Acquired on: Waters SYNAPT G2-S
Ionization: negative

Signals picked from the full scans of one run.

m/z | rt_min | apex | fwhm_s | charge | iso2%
403.233 | 6.58 | 1.2e3 | 5 | - | -
316.122 | 6.58 | 9.5e2 | 7 | - | -
529.064 | 6.58 | 4.5e2 | 40 | - | -
499.179 | 6.58 | 4.3e2 | 8 | - | -
279.160 | 6.58 | 3.3e2 | 12 | - | -
1003.201 | 6.58 | 3.1e2 | 17 | - | -
483.225 | 6.58 | 3.0e2 | 7 | - | -
199.134 | 6.59 | 3.0e3 | 5 | - | -
149.060 | 6.59 | 2.3e3 | 13 | 1 | -
319.049 | 6.59 | 1.5e3 | 10 | - | -
162.023 | 6.59 | 1.4e3 | 5 | - | -
193.035 | 6.59 | 1.3e3 | 9 | - | -
455.191 | 6.59 | 1.2e3 | 8 | - | -
288.127 | 6.59 | 9.8e2 | 4 | - | -
451.160 | 6.59 | 8.7e2 | 9 | - | -
343.141 | 6.59 | 4.7e2 | 9 | - | -
423.167 | 6.59 | 4.3e2 | 19 | - | -
227.129 | 6.62 | 2.2e3 | 6 | 1 | -
425.183 | 6.62 | 1.8e3 | 7 | - | -
183.139 | 6.62 | 1.5e3 | 4 | - | -
369.123 | 6.62 | 8.1e2 | 6 | - | -
445.245 | 6.62 | 2.6e2 | 14 | - | -
390.196 | 6.62 | 2.2e2 | 7 | - | -
867.440 | 6.64 | 3.7e3 | 5 | 1 | -
270.172 | 6.64 | 2.1e3 | 6 | - | -
225.113 | 6.64 | 1.2e3 | 5 | - | -
513.141 | 6.64 | 1.1e3 | 8 | - | -
379.012 | 6.64 | 9.4e2 | 13 | 1 | -
423.204 | 6.64 | 6.3e2 | 8 | - | -
720.994 | 6.64 | 6.0e2 | 6 | - | -
345.154 | 6.64 | 5.0e2 | 11 | - | -
283.192 | 6.64 | 4.8e2 | 13 | - | -
367.212 | 6.64 | 3.5e2 | 14 | - | -
245.011 | 6.64 | 3.1e2 | 12 | - | -
416.990 | 6.64 | 3.0e2 | 5 | - | -
356.154 | 6.66 | 1.9e3 | 7 | 1 | -
271.155 | 6.66 | 1.4e3 | 4 | - | -
527.050 | 6.66 | 7.3e2 | 20 | - | -
307.032 | 6.66 | 6.8e2 | 8 | - | -
468.954 | 6.66 | 5.2e2 | 7 | - | -
469.205 | 6.66 | 4.1e2 | 13 | - | -
225.055 | 6.66 | 3.1e2 | 13 | - | -
296.151 | 6.66 | 3.0e2 | 10 | - | -
285.171 | 6.66 | 2.9e2 | 29 | - | -
352.999 | 6.66 | 2.5e2 | 8 | - | -
385.226 | 6.66 | 2.3e2 | 10 | - | -
298.173 | 6.66 | 2.2e2 | 8 | - | -
157.123 | 6.67 | 1.9e3 | 4 | - | -
312.143 | 6.67 | 1.0e3 | 3 | - | -
365.160 | 6.67 | 8.8e2 | 3 | - | -
425.219 | 6.67 | 7.4e2 | 7 | - | -
209.118 | 6.67 | 6.0e2 | 7 | - | -
467.227 | 6.67 | 5.4e2 | 7 | - | -
155.108 | 6.67 | 5.1e2 | 5 | - | -
273.170 | 6.67 | 3.9e2 | 10 | - | -
217.018 | 6.67 | 3.7e2 | 23 | - | -
373.259 | 6.67 | 2.6e2 | 11 | - | -
503.190 | 6.69 | 1.4e3 | 3 | - | -
346.168 | 6.69 | 1.0e3 | 7 | - | -
509.239 | 6.69 | 9.5e2 | 5 | - | -
267.160 | 6.69 | 9.3e2 | 10 | - | -
536.252 | 6.69 | 5.6e2 | 8 | - | -
233.095 | 6.69 | 3.5e2 | 13 | - | -
339.183 | 6.69 | 2.3e2 | 15 | - | -
385.187 | 6.71 | 3.1e3 | 5 | - | -
238.108 | 6.71 | 2.6e3 | 3 | - | -
417.214 | 6.71 | 2.3e3 | 7 | - | -
242.176 | 6.71 | 1.9e3 | 3 | - | -
214.965 | 6.71 | 3.4e2 | 37 | - | -
740.821 | 6.72 | 2.3e3 | 3 | - | -
265.145 | 6.72 | 1.7e3 | 4 | - | -
429.213 | 6.72 | 1.2e3 | 4 | 1 | -
464.184 | 6.72 | 9.3e2 | 7 | - | -
288.091 | 6.72 | 6.2e2 | 7 | - | -
468.948 | 6.72 | 5.6e2 | 4 | - | -
551.249 | 6.72 | 4.8e2 | 4 | - | -
247.101 | 6.72 | 4.4e2 | 24 | - | -
333.156 | 6.72 | 4.2e2 | 6 | - | -
253.049 | 6.72 | 3.7e2 | 10 | - | -
257.139 | 6.72 | 2.4e2 | 4 | - | -
199.134 | 6.74 | 2.7e3 | 3 | - | -
370.985 | 6.74 | 1.6e3 | 8 | - | -
294.171 | 6.74 | 9.1e2 | 6 | - | -
258.991 | 6.74 | 7.9e2 | 55 | - | -
257.176 | 6.74 | 4.2e2 | 10 | - | -
243.033 | 6.74 | 3.4e2 | 8 | - | -
268.038 | 6.74 | 3.1e2 | 13 | - | -
425.182 | 6.76 | 1.4e3 | 5 | 1 | -
421.243 | 6.76 | 1.1e3 | 8 | - | -
183.139 | 6.76 | 8.6e2 | 7 | - | -
539.250 | 6.76 | 6.7e2 | 6 | - | -
248.130 | 6.76 | 5.0e2 | 8 | - | -
386.958 | 6.76 | 4.9e2 | 7 | - | -
315.182 | 6.76 | 3.2e2 | 5 | - | -
393.155 | 6.76 | 2.9e2 | 8 | - | -
358.171 | 6.76 | 2.8e2 | 9 | - | -
527.041 | 6.76 | 2.2e2 | 7 | - | -
268.155 | 6.78 | 3.2e3 | 5 | - | -
553.339 | 6.78 | 3.0e3 | 5 | - | -
403.234 | 6.78 | 2.5e3 | 6 | - | -
345.157 | 6.78 | 1.1e3 | 6 | - | -
178.984 | 6.78 | 1.0e3 | 7 | - | -
393.029 | 6.78 | 8.6e2 | 9 | - | -
332.153 | 6.78 | 6.1e2 | 4 | - | -
363.218 | 6.78 | 5.7e2 | 6 | - | -
239.128 | 6.78 | 5.5e2 | 7 | - | -
362.147 | 6.78 | 4.8e2 | 15 | - | -
247.010 | 6.78 | 3.7e2 | 7 | - | -
438.971 | 6.78 | 3.5e2 | 11 | - | -
378.011 | 6.78 | 3.4e2 | 7 | - | -
388.184 | 6.78 | 2.1e2 | 12 | - | -
429.177 | 6.80 | 4.2e3 | 4 | - | -
212.129 | 6.80 | 2.2e3 | 5 | - | -
385.186 | 6.80 | 1.1e3 | 6 | - | -
381.192 | 6.80 | 1.1e3 | 6 | - | -
404.175 | 6.80 | 7.3e2 | 8 | - | -
509.276 | 6.80 | 6.2e2 | 6 | - | -
313.070 | 6.80 | 5.0e2 | 11 | - | -
383.044 | 6.80 | 3.7e2 | 9 | - | -
350.165 | 6.80 | 2.9e2 | 8 | - | -
308.150 | 6.80 | 2.7e2 | 9 | - | -
358.167 | 6.80 | 2.6e2 | 16 | - | -
555.119 | 6.80 | 2.6e2 | 12 | - | -
345.172 | 6.80 | 2.4e2 | 6 | - | -
288.128 | 6.82 | 1.7e3 | 10 | 1 | -
257.082 | 6.82 | 9.5e2 | 5 | - | -
213.022 | 6.82 | 8.2e2 | 12 | - | -
362.071 | 6.82 | 6.2e2 | 7 | - | -
953.441 | 6.82 | 4.3e2 | 6 | - | -
882.413 | 6.82 | 3.9e2 | 13 | - | -
469.247 | 6.82 | 3.3e2 | 15 | - | -
323.185 | 6.82 | 3.0e2 | 9 | - | -
341.160 | 6.84 | 3.5e3 | 4 | - | -
213.149 | 6.84 | 1.7e3 | 4 | - | -
330.138 | 6.84 | 1.7e3 | 4 | - | -
281.139 | 6.84 | 1.3e3 | 13 | - | -
881.418 | 6.84 | 1.3e3 | 9 | 1 | -
429.212 | 6.84 | 1.2e3 | 6 | - | -
162.023 | 6.84 | 1.1e3 | 5 | - | -
296.187 | 6.84 | 1.1e3 | 4 | - | -
327.108 | 6.84 | 8.2e2 | 25 | - | -
211.133 | 6.84 | 5.0e2 | 7 | - | -
377.177 | 6.84 | 4.5e2 | 12 | - | -
925.409 | 6.84 | 4.3e2 | 10 | - | -
415.094 | 6.84 | 3.8e2 | 5 | - | -
367.009 | 6.84 | 2.3e2 | 5 | - | -
364.997 | 6.86 | 3.3e3 | 11 | 1 | -
273.077 | 6.86 | 2.8e3 | 7 | 1 | -
439.197 | 6.86 | 2.2e3 | 5 | - | -
402.172 | 6.86 | 1.0e3 | 4 | 1 | -
229.145 | 6.86 | 9.8e2 | 5 | - | -
955.455 | 6.86 | 9.8e2 | 6 | 1 | -
385.086 | 6.86 | 7.1e2 | 6 | - | -
415.100 | 6.86 | 6.8e2 | 9 | - | -
169.123 | 6.86 | 6.7e2 | 9 | - | -
366.196 | 6.86 | 6.1e2 | 4 | - | -
284.124 | 6.86 | 4.0e2 | 6 | - | -
430.201 | 6.86 | 3.8e2 | 4 | - | -
383.207 | 6.86 | 3.4e2 | 17 | - | -
541.265 | 6.87 | 1.1e3 | 3 | - | -
431.228 | 6.87 | 1.0e3 | 4 | - | -
449.222 | 6.87 | 5.9e2 | 11 | - | -
429.250 | 6.87 | 3.6e2 | 7 | - | -
181.123 | 6.87 | 3.4e2 | 4 | - | -
867.434 | 6.87 | 3.4e2 | 4 | 1 | -
286.044 | 6.87 | 3.1e2 | 12 | - | -
421.162 | 6.89 | 7.4e2 | 16 | - | -
547.240 | 6.89 | 6.6e2 | 11 | - | -
368.154 | 6.89 | 5.1e2 | 6 | - | -
298.054 | 6.89 | 4.8e2 | 7 | - | -
427.234 | 6.89 | 4.1e2 | 3 | - | -
425.217 | 6.89 | 3.7e2 | 9 | - | -
294.132 | 6.89 | 3.1e2 | 5 | - | -
397.224 | 6.89 | 2.2e2 | 11 | - | -
327.218 | 6.91 | 3.4e3 | 10 | 1 | -
283.119 | 6.91 | 1.3e3 | 13 | - | -
300.125 | 6.91 | 1.2e3 | 3 | - | -
367.049 | 6.91 | 8.2e2 | 13 | - | -
283.155 | 6.91 | 5.8e2 | 8 | - | -
487.196 | 6.91 | 5.2e2 | 7 | - | -
239.165 | 6.91 | 4.2e2 | 13 | - | -
282.141 | 6.91 | 3.9e2 | 10 | - | -
395.205 | 6.91 | 3.3e2 | 5 | - | -
877.469 | 6.91 | 3.0e2 | 4 | - | -
366.996 | 6.91 | 2.9e2 | 13 | - | -
400.180 | 6.91 | 2.7e2 | 10 | - | -
498.081 | 6.91 | 2.4e2 | 14 | - | -
666.319 | 6.91 | 2.4e2 | 7 | - | -
392.992 | 6.91 | 2.2e2 | 8 | - | -
377.161 | 6.91 | 2.1e2 | 6 | - | -
229.144 | 6.92 | 1.5e3 | 4 | - | -
271.155 | 6.92 | 1.4e3 | 4 | - | -
397.060 | 6.92 | 1.1e3 | 9 | 1 | -
367.140 | 6.92 | 8.7e2 | 9 | - | -
463.203 | 6.92 | 7.8e2 | 5 | - | -
365.161 | 6.92 | 3.7e2 | 10 | - | -
239.129 | 6.92 | 2.5e2 | 12 | - | -
266.140 | 6.94 | 2.6e3 | 6 | - | -
456.170 | 6.94 | 1.3e3 | 7 | 1 | -
262.144 | 6.94 | 5.1e2 | 6 | - | -
307.118 | 6.94 | 3.8e2 | 14 | - | -
320.936 | 6.94 | 3.7e2 | 28 | - | -
222.149 | 6.94 | 3.4e2 | 8 | - | -
277.109 | 6.94 | 3.1e2 | 12 | - | -
419.227 | 6.94 | 3.1e2 | 7 | - | -
259.028 | 6.94 | 2.5e2 | 13 | - | -
455.189 | 6.94 | 2.4e2 | 7 | - | -
544.296 | 6.96 | 2.7e3 | 7 | 1 | -
319.176 | 6.96 | 2.2e3 | 5 | - | -
299.095 | 6.96 | 1.4e3 | 9 | - | -
324.219 | 6.96 | 7.8e2 | 4 | - | -
211.097 | 6.96 | 6.0e2 | 6 | - | -
497.077 | 6.96 | 5.6e2 | 20 | - | -
193.035 | 6.96 | 5.2e2 | 10 | - | -
367.176 | 6.96 | 5.0e2 | 10 | - | -
318.137 | 6.96 | 3.0e2 | 18 | - | -
500.220 | 6.96 | 2.3e2 | 8 | - | -
174.956 | 6.99 | 8.3e2 | 55 | - | -
351.217 | 6.99 | 8.2e2 | 7 | - | -
349.203 | 6.99 | 3.4e2 | 14 | - | -
351.107 | 6.99 | 3.3e2 | 12 | - | -
973.192 | 6.99 | 3.2e2 | 36 | - | -
383.171 | 6.99 | 3.2e2 | 8 | - | -
276.127 | 6.99 | 2.9e2 | 19 | - | -
851.443 | 6.99 | 2.7e2 | 9 | - | -
260.989 | 6.99 | 2.5e2 | 10 | - | -
401.218 | 7.00 | 1.4e3 | 5 | - | -
331.249 | 7.00 | 1.0e3 | 6 | - | -
356.153 | 7.00 | 6.9e2 | 8 | - | -
264.124 | 7.00 | 5.7e2 | 5 | - | -
407.171 | 7.00 | 5.6e2 | 6 | - | -
527.044 | 7.00 | 5.2e2 | 32 | - | -
347.185 | 7.00 | 4.4e2 | 8 | - | -
147.045 | 7.00 | 3.2e2 | 25 | - | -
249.114 | 7.02 | 5.8e2 | 4 | - | -
443.229 | 7.02 | 5.5e2 | 6 | - | -
236.056 | 7.02 | 2.6e2 | 10 | - | -
290.025 | 7.02 | 2.1e2 | 4 | - | -
279.124 | 7.04 | 1.5e3 | 13 | 1 | -
310.203 | 7.04 | 8.4e2 | 6 | - | -
285.170 | 7.04 | 8.0e2 | 5 | - | -
429.155 | 7.04 | 6.3e2 | 3 | - | -
393.155 | 7.04 | 5.5e2 | 10 | - | -
225.074 | 7.04 | 3.8e2 | 13 | - | -
258.039 | 7.04 | 2.4e2 | 16 | - | -
509.239 | 7.04 | 2.2e2 | 11 | - | -
238.144 | 7.06 | 2.9e3 | 6 | - | -
164.071 | 7.06 | 1.2e3 | 24 | - | -
365.196 | 7.06 | 7.7e2 | 5 | - | -
241.017 | 7.06 | 7.2e2 | 11 | - | -
555.046 | 7.06 | 4.8e2 | 18 | - | -
353.198 | 7.06 | 4.4e2 | 9 | - | -
325.202 | 7.06 | 3.7e2 | 25 | - | -
602.225 | 7.06 | 3.1e2 | 17 | - | -
178.984 | 7.06 | 2.4e2 | 9 | - | -
157.087 | 7.07 | 2.9e3 | 12 | 1 | -
250.144 | 7.07 | 1.3e3 | 12 | - | -
256.155 | 7.07 | 1.2e3 | 4 | - | -
223.170 | 7.07 | 9.0e2 | 3 | - | -
347.165 | 7.07 | 8.7e2 | 7 | - | -
653.262 | 7.07 | 7.9e2 | 4 | 1 | -
500.226 | 7.07 | 4.4e2 | 21 | 2 | -
317.070 | 7.07 | 4.3e2 | 8 | - | -
865.426 | 7.07 | 3.9e2 | 16 | 1 | -
293.139 | 7.07 | 3.6e2 | 16 | - | -
526.285 | 7.07 | 3.4e2 | 5 | - | -
388.179 | 7.07 | 2.6e2 | 13 | - | -
309.134 | 7.07 | 2.5e2 | 10 | - | -
957.507 | 7.09 | 3.7e3 | 3 | 1 | -
1003.510 | 7.09 | 5.5e2 | 3 | - | -
909.417 | 7.09 | 3.6e2 | 5 | - | -
364.186 | 7.09 | 3.2e2 | 7 | - | -
327.091 | 7.09 | 2.6e2 | 12 | - | -
376.996 | 7.11 | 1.9e3 | 9 | 1 | -
549.234 | 7.11 | 1.5e3 | 4 | - | -
262.108 | 7.11 | 8.7e2 | 6 | - | -
297.040 | 7.11 | 7.7e2 | 8 | - | -
309.207 | 7.11 | 4.4e2 | 12 | - | -
956.457 | 7.11 | 3.5e2 | 33 | - | -
287.044 | 7.11 | 3.1e2 | 6 | - | -
191.020 | 7.11 | 3.0e2 | 16 | - | -
291.035 | 7.11 | 2.7e2 | 8 | - | -
341.198 | 7.11 | 2.6e2 | 12 | - | -
395.008 | 7.11 | 2.4e2 | 11 | - | -
343.143 | 7.11 | 2.4e2 | 8 | - | -
294.111 | 7.11 | 2.2e2 | 16 | - | -
835.447 | 7.12 | 4.5e2 | 8 | - | -
391.152 | 7.12 | 2.2e2 | 5 | - | -
525.034 | 7.14 | 4.1e3 | 56 | 1 | -
270.171 | 7.14 | 3.9e3 | 7 | - | -
308.126 | 7.14 | 8.1e2 | 5 | - | -
395.138 | 7.14 | 5.4e2 | 8 | - | -
351.053 | 7.14 | 5.4e2 | 9 | - | -
554.106 | 7.14 | 5.1e2 | 15 | - | -
370.169 | 7.14 | 3.1e2 | 12 | - | -
379.016 | 7.14 | 3.0e2 | 8 | - | -
515.067 | 7.14 | 2.6e2 | 15 | - | -
351.216 | 7.14 | 2.3e2 | 17 | - | -
329.233 | 7.17 | 2.5e3 | 6 | 1 | -
264.123 | 7.17 | 2.2e3 | 7 | - | -
427.070 | 7.17 | 2.0e3 | 7 | 1 | -
226.144 | 7.17 | 1.2e3 | 5 | - | -
319.122 | 7.17 | 7.2e2 | 16 | - | -
411.203 | 7.17 | 6.9e2 | 7 | - | -
365.197 | 7.17 | 5.5e2 | 21 | - | -
359.187 | 7.17 | 3.7e2 | 10 | 1 | -
263.092 | 7.17 | 3.2e2 | 9 | - | -
925.413 | 7.17 | 3.0e2 | 11 | 1 | -
275.005 | 7.19 | 3.0e3 | 9 | 1 | 10
225.149 | 7.19 | 2.7e3 | 5 | - | -
289.020 | 7.19 | 2.6e3 | 9 | 1 | -
513.071 | 7.19 | 1.6e3 | 55 | - | -
361.001 | 7.19 | 1.1e3 | 7 | - | -
307.190 | 7.19 | 1.1e3 | 3 | - | -
234.098 | 7.19 | 9.5e2 | 11 | - | -
301.082 | 7.19 | 8.5e2 | 12 | - | -
337.165 | 7.19 | 4.2e2 | 12 | - | -
397.058 | 7.19 | 4.2e2 | 6 | - | -
361.129 | 7.19 | 4.0e2 | 6 | - | -
235.099 | 7.19 | 3.1e2 | 8 | - | -
666.325 | 7.19 | 2.4e2 | 8 | - | -
295.154 | 7.20 | 1.9e3 | 6 | - | -
238.144 | 7.20 | 1.8e3 | 4 | - | -
268.037 | 7.20 | 1.1e3 | 8 | - | -
342.138 | 7.20 | 9.1e2 | 19 | 1 | -
425.182 | 7.20 | 8.4e2 | 4 | - | -
349.038 | 7.20 | 7.6e2 | 7 | - | -
909.450 | 7.20 | 5.9e2 | 6 | - | -
267.030 | 7.20 | 3.7e2 | 8 | - | -
471.086 | 7.20 | 3.3e2 | 27 | - | -
317.106 | 7.20 | 2.7e2 | 11 | - | -
265.109 | 7.20 | 2.5e2 | 36 | - | -
346.167 | 7.20 | 2.5e2 | 16 | - | -
269.081 | 7.20 | 2.4e2 | 8 | - | -
553.102 | 7.22 | 1.4e3 | 23 | - | -
323.151 | 7.22 | 3.5e2 | 19 | - | -
195.138 | 7.24 | 3.3e3 | 5 | 1 | -
333.190 | 7.24 | 1.5e3 | 6 | 1 | -
582.271 | 7.24 | 7.0e2 | 9 | - | -
277.020 | 7.24 | 7.0e2 | 9 | - | -
323.186 | 7.24 | 4.0e2 | 8 | - | -
575.085 | 7.24 | 3.8e2 | 9 | - | -
224.047 | 7.24 | 3.4e2 | 12 | - | -
292.153 | 7.24 | 3.3e2 | 9 | - | -
141.972 | 7.24 | 2.9e2 | 12 | - | -
175.024 | 7.24 | 2.4e2 | 25 | - | -
228.160 | 7.26 | 1.2e3 | 6 | 1 | -
254.997 | 7.26 | 6.1e2 | 11 | - | -
377.233 | 7.26 | 6.0e2 | 4 | - | -
231.032 | 7.26 | 5.0e2 | 10 | - | -
353.234 | 7.26 | 2.6e2 | 14 | - | -
439.164 | 7.26 | 2.2e2 | 6 | - | -
240.160 | 7.27 | 1.7e3 | 4 | - | -
328.122 | 7.27 | 1.3e3 | 9 | 1 | -
314.107 | 7.27 | 6.3e2 | 7 | - | -
395.206 | 7.27 | 4.4e2 | 5 | - | -
500.229 | 7.27 | 3.2e2 | 14 | - | -
484.274 | 7.27 | 3.2e2 | 6 | - | -
257.013 | 7.27 | 3.1e2 | 4 | - | -
175.040 | 7.27 | 2.7e2 | 10 | - | -
836.453 | 7.27 | 2.4e2 | 15 | - | -
259.009 | 7.27 | 2.2e2 | 9 | - | -
252.042 | 7.29 | 1.4e3 | 7 | - | -
369.191 | 7.29 | 7.8e2 | 8 | - | -
253.049 | 7.29 | 7.2e2 | 9 | - | -
290.142 | 7.29 | 6.5e2 | 16 | - | -
514.073 | 7.29 | 5.1e2 | 42 | - | -
312.127 | 7.29 | 4.0e2 | 8 | - | -
311.220 | 7.29 | 3.3e2 | 9 | - | -
223.040 | 7.29 | 3.0e2 | 9 | - | -
226.144 | 7.31 | 4.2e3 | 4 | - | -
267.065 | 7.31 | 3.6e3 | 7 | 1 | -
413.180 | 7.31 | 1.9e3 | 7 | - | -
253.144 | 7.31 | 1.5e3 | 12 | 1 | -
252.159 | 7.31 | 1.4e3 | 5 | - | -
288.000 | 7.31 | 1.2e3 | 9 | - | -
677.351 | 7.31 | 9.3e2 | 6 | - | -
243.159 | 7.31 | 9.3e2 | 7 | - | -
393.028 | 7.31 | 7.7e2 | 11 | - | -
223.169 | 7.31 | 6.6e2 | 7 | - | -
251.095 | 7.31 | 6.0e2 | 9 | - | -
384.160 | 7.31 | 5.7e2 | 9 | - | -
273.077 | 7.31 | 5.0e2 | 12 | - | -
445.077 | 7.31 | 2.3e2 | 23 | - | -
496.273 | 7.32 | 3.1e3 | 7 | 1 | 9
311.185 | 7.32 | 8.4e2 | 8 | - | -
377.036 | 7.32 | 6.5e2 | 9 | - | -
130.966 | 7.32 | 4.8e2 | 20 | - | -
527.031 | 7.32 | 4.7e2 | 5 | - | -
535.051 | 7.32 | 4.2e2 | 10 | - | -
195.044 | 7.32 | 3.5e2 | 11 | - | -
281.139 | 7.32 | 3.2e2 | 17 | - | -
851.441 | 7.32 | 2.9e2 | 9 | - | -
297.076 | 7.32 | 2.8e2 | 7 | - | -
199.996 | 7.35 | 7.1e2 | 57 | - | -
377.032 | 7.35 | 7.1e2 | 7 | - | -
411.978 | 7.35 | 5.8e2 | 62 | - | -
268.155 | 7.35 | 5.4e2 | 8 | - | -
283.023 | 7.35 | 3.0e2 | 6 | - | -
393.156 | 7.37 | 7.0e2 | 5 | - | -
